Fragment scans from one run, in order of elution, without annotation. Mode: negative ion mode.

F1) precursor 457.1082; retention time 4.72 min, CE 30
strong (>30%): 228.179 124.007 217.001 217.009 374.989 210.076
medium (5-30%): 59.013 116.065 131.047

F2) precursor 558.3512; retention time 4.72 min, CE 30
strong (>30%): 558.345 528.337
weak (<5%): 124.010

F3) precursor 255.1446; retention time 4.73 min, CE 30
strong (>30%): 61.988

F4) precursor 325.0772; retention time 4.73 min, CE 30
strong (>30%): 145.021 127.021 113.023 99.012 129.022 124.006

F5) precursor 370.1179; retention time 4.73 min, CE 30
strong (>30%): 370.122 154.018
medium (5-30%): 208.065 157.028

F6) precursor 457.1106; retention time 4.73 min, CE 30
strong (>30%): 124.004 210.078 375.008 217.005

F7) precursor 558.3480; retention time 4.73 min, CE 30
strong (>30%): 558.346 528.337
medium (5-30%): 498.261 528.291

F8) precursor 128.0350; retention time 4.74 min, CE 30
strong (>30%): 82.032

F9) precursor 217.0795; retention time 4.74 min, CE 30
strong (>30%): 59.014
medium (5-30%): 156.981
weak (<5%): 112.995 173.014 97.969 113.070

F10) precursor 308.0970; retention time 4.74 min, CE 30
strong (>30%): 128.036

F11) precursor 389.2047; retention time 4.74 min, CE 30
strong (>30%): 301.151 345.179 329.187
medium (5-30%): 59.013 59.019

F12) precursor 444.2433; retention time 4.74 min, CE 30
strong (>30%): 400.227 414.245 144.083
medium (5-30%): 168.067

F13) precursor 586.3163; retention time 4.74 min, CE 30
strong (>30%): 586.318 542.291
weak (<5%): 542.351 544.269 300.154 300.171 371.204

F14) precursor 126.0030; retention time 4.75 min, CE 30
strong (>30%): 81.954

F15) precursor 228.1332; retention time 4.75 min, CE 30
strong (>30%): 65.999 59.012
medium (5-30%): 100.934

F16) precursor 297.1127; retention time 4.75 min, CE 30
strong (>30%): 124.008
medium (5-30%): 59.016 116.930

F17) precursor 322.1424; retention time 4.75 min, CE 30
strong (>30%): 142.004 141.002 172.016 59.012

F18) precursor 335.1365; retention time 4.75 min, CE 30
strong (>30%): 154.012 148.045 131.044 99.008

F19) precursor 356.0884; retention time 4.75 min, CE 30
strong (>30%): 176.004 72.993

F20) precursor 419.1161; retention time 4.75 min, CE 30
strong (>30%): 59.013

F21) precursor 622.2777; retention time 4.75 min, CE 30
strong (>30%): 622.285
medium (5-30%): 592.270
weak (<5%): 124.007 559.364

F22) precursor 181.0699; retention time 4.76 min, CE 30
strong (>30%): 59.014

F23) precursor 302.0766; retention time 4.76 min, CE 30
strong (>30%): 61.988 159.015

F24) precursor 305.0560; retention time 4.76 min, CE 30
strong (>30%): 139.049 124.007
medium (5-30%): 154.935

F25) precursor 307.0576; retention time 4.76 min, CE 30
strong (>30%): 142.988 270.934 126.905

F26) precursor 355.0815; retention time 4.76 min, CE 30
strong (>30%): 72.993
medium (5-30%): 59.014

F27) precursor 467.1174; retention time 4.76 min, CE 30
strong (>30%): 200.050 141.017 214.066
medium (5-30%): 156.061

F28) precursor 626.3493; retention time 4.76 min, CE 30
strong (>30%): 626.350
medium (5-30%): 596.320

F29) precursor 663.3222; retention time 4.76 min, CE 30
strong (>30%): 619.255 460.160 530.205 504.193
medium (5-30%): 486.176 334.116 360.130 183.076 504.226 645.255

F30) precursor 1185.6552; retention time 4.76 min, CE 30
strong (>30%): 1185.647 1185.686
weak (<5%): 1185.805

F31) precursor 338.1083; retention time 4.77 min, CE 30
strong (>30%): 158.044 248.978
medium (5-30%): 144.032
weak (<5%): 43.018 43.025

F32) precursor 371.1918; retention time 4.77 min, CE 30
strong (>30%): 223.049 61.991 344.178 341.180 59.017
medium (5-30%): 129.017 42.999

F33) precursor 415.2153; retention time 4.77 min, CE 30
strong (>30%): 175.005 371.192 371.206 61.986 127.091
medium (5-30%): 59.015 169.100

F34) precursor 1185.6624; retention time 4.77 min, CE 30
strong (>30%): 1185.663
weak (<5%): 949.466 957.458

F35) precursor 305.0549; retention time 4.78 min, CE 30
strong (>30%): 82.029 139.050 125.035

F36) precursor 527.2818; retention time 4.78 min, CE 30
strong (>30%): 527.284 483.247 483.276

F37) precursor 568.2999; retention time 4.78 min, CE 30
strong (>30%): 568.307
medium (5-30%): 568.349

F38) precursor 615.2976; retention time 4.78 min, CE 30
strong (>30%): 597.302 523.232
medium (5-30%): 615.291 575.023 536.259

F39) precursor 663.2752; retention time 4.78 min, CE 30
strong (>30%): 663.277
medium (5-30%): 504.179
weak (<5%): 619.260 416.171 530.200 418.142 460.163 504.206 530.222

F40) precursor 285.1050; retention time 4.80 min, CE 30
strong (>30%): 249.023 59.014 159.038 205.010 203.026
medium (5-30%): 61.989

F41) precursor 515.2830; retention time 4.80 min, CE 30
strong (>30%): 471.247 515.276 471.265
medium (5-30%): 366.164 383.193 341.000 309.104 201.100 384.856 113.037
weak (<5%): 485.261 72.997 184.073 129.019 286.185

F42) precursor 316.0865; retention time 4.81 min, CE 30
strong (>30%): 61.989

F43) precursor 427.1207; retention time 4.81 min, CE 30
strong (>30%): 277.071 337.086
medium (5-30%): 59.013 111.044

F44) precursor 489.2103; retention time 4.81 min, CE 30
strong (>30%): 489.215
medium (5-30%): 172.107
weak (<5%): 145.057 59.018

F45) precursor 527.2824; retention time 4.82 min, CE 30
strong (>30%): 527.280 483.241 483.278
medium (5-30%): 483.262

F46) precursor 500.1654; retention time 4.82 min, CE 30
strong (>30%): 61.989 245.116 246.110
medium (5-30%): 470.225 59.016 246.120 168.071 116.070

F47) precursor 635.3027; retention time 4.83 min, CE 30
strong (>30%): 635.307
medium (5-30%): 591.282 527.279
weak (<5%): 591.305 439.277 571.333 620.287

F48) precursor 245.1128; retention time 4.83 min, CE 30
strong (>30%): 61.988 45.001
medium (5-30%): 45.037

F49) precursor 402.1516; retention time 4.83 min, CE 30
strong (>30%): 61.990 148.045
medium (5-30%): 295.896

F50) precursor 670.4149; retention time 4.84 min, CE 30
strong (>30%): 670.423
medium (5-30%): 626.414 626.373 342.223

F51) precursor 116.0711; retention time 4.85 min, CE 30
strong (>30%): 99.926
medium (5-30%): 42.003

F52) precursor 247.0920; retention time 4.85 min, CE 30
strong (>30%): 74.025 87.057 61.990

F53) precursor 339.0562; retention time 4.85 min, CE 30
strong (>30%): 59.014
medium (5-30%): 279.095

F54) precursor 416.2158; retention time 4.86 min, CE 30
strong (>30%): 372.189 130.063 355.155
medium (5-30%): 338.141 130.091 274.063 214.156 355.176 172.076 170.104 258.135
weak (<5%): 96.009 73.037 59.011 236.046

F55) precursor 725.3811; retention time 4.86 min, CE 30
strong (>30%): 725.389
medium (5-30%): 681.369 681.395

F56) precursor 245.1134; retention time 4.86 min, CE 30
strong (>30%): 45.035 43.020 42.001

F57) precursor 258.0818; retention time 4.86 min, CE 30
strong (>30%): 116.068 116.073
medium (5-30%): 59.014

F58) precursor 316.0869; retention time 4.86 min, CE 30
strong (>30%): 61.989

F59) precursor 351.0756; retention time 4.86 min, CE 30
strong (>30%): 258.103 156.981 317.090 351.079
medium (5-30%): 112.044 154.016 137.001

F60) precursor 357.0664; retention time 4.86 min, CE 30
strong (>30%): 295.048 321.059
medium (5-30%): 59.016 73.029 127.013 133.048 275.062

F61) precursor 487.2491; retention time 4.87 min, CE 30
strong (>30%): 284.128

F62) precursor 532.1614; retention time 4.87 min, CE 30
strong (>30%): 61.989
weak (<5%): 45.994

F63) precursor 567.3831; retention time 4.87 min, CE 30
strong (>30%): 567.387
medium (5-30%): 116.071

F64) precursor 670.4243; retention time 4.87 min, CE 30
strong (>30%): 626.423

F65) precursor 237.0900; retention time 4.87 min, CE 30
strong (>30%): 158.961
medium (5-30%): 176.975 79.959 114.972 134.962 99.947 116.930 61.991
weak (<5%): 144.908 116.944

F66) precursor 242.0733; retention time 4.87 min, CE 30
strong (>30%): 61.989
weak (<5%): 124.011

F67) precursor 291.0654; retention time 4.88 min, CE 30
strong (>30%): 212.945 156.980
medium (5-30%): 254.941 59.016 72.996 61.988

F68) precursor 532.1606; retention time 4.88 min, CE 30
strong (>30%): 61.989
weak (<5%): 134.045

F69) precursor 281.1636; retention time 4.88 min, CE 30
strong (>30%): 196.925 116.953
medium (5-30%): 150.059

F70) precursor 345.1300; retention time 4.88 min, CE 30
strong (>30%): 130.084 59.013
medium (5-30%): 88.036 201.009

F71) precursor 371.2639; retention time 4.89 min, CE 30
strong (>30%): 371.269 116.934
medium (5-30%): 116.927

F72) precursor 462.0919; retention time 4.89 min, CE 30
strong (>30%): 462.089
medium (5-30%): 241.006 279.093 96.956
weak (<5%): 61.988

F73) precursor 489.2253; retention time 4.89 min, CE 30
strong (>30%): 489.225 59.014

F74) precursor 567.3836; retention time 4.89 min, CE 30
strong (>30%): 567.385
medium (5-30%): 242.152
weak (<5%): 505.087

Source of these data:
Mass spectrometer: ABI Sciex 6600 TripleTOF
Preparation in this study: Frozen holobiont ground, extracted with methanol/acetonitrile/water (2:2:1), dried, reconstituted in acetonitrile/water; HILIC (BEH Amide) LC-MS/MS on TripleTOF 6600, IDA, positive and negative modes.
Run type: pooled QC
Method: HILIC, negative mode
Run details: chromatography: HILIC; ACQUITY UPLC BEH Amide (100 x 2.1mm,1.7um); material: Holobiont; sample source: holobiont
Project: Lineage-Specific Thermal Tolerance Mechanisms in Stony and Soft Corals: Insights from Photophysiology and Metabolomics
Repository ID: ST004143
